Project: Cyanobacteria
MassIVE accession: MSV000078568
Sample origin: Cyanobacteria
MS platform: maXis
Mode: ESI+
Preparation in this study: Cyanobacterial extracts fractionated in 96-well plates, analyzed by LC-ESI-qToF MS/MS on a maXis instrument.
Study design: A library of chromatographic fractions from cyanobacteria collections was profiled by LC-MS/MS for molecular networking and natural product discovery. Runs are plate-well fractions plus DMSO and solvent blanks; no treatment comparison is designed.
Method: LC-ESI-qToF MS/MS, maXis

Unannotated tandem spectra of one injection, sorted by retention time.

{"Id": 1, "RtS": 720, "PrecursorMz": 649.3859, "mass": [207.099, 211.057, 226.953, 235.131, 379.914, 394.271, 407.266, 409.246, 435.310, 447.903, 503.441, 515.896, 646.481, 647.453], "rel_int": [815, 944, 991, 912, 688, 607, 631, 496, 480, 615, 544, 672, 488, 999]}

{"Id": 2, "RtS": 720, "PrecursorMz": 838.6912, "mass": [158.961, 173.079, 174.081, 207.050, 226.953, 227.952, 362.931, 430.908, 498.891, 522.601, 566.883, 634.875, 637.459, 702.862], "rel_int": [129, 605, 139, 129, 999, 123, 166, 206, 157, 125, 302, 241, 123, 401]}

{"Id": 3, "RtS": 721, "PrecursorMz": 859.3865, "mass": [136.117, 158.966, 169.104, 201.069, 226.949, 231.099, 430.912, 441.303, 442.297, 535.280, 583.883, 719.841, 857.669, 857.759], "rel_int": [364, 547, 371, 702, 999, 371, 351, 526, 506, 432, 513, 533, 533, 459]}

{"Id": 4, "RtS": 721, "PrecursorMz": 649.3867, "mass": [226.888, 235.064, 236.065, 304.184, 319.131, 320.132, 321.149, 407.166, 447.775, 481.125, 548.246, 646.192, 647.253, 647.336], "rel_int": [277, 999, 225, 264, 386, 307, 255, 249, 331, 203, 261, 216, 377, 340]}

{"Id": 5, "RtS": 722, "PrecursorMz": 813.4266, "mass": [150.085, 151.088, 156.092, 197.074, 226.888, 347.127, 461.109, 495.418, 534.112, 535.116, 536.116, 610.742, 755.446, 810.321], "rel_int": [999, 220, 46, 48, 115, 47, 74, 48, 86, 203, 155, 59, 48, 78]}

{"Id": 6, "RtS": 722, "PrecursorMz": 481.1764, "mass": [216.039, 273.797, 276.077, 282.244, 286.229, 311.997, 342.873, 343.046, 438.992, 441.171, 442.169, 442.199, 479.200, 479.264], "rel_int": [171, 136, 148, 127, 133, 157, 124, 142, 139, 999, 219, 225, 136, 183]}

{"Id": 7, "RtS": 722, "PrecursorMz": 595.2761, "mass": [129.946, 140.107, 158.922, 159.926, 226.886, 263.115, 269.145, 362.817, 525.132, 526.143, 591.323, 592.183, 592.250, 593.308], "rel_int": [302, 324, 391, 302, 999, 318, 324, 368, 408, 363, 341, 474, 374, 341]}

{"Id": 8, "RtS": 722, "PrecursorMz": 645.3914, "mass": [207.038, 235.064, 236.067, 263.088, 277.102, 303.181, 304.192, 319.138, 321.148, 437.722, 599.346, 642.204, 642.725, 643.190], "rel_int": [423, 999, 244, 171, 203, 130, 179, 248, 320, 140, 199, 142, 149, 130]}

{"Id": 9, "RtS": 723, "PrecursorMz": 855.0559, "mass": [226.824, 354.867, 355.864, 356.866, 358.818, 360.815, 370.890, 520.852, 566.558, 651.501, 719.440, 851.173, 852.253, 853.116], "rel_int": [999, 872, 804, 559, 652, 567, 838, 609, 829, 652, 542, 635, 762, 745]}

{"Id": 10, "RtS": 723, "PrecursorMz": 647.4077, "mass": [158.870, 206.980, 210.943, 234.997, 235.999, 304.101, 313.092, 319.043, 320.044, 321.091, 407.049, 447.652, 475.136, 645.124], "rel_int": [122, 682, 135, 999, 176, 207, 93, 316, 158, 130, 105, 91, 100, 130]}

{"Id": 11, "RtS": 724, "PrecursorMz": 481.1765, "mass": [222.938, 243.802, 265.948, 267.966, 283.016, 345.698, 362.722, 436.237, 440.005, 441.044, 442.053, 477.499, 478.245, 479.103], "rel_int": [288, 225, 277, 251, 277, 241, 262, 241, 230, 999, 330, 246, 262, 293]}

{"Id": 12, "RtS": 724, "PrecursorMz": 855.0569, "mass": [158.870, 226.821, 341.827, 354.863, 356.867, 362.721, 370.886, 441.042, 444.864, 446.858, 520.842, 851.105, 852.763, 853.105], "rel_int": [462, 999, 428, 807, 390, 424, 339, 414, 544, 530, 363, 524, 339, 370]}
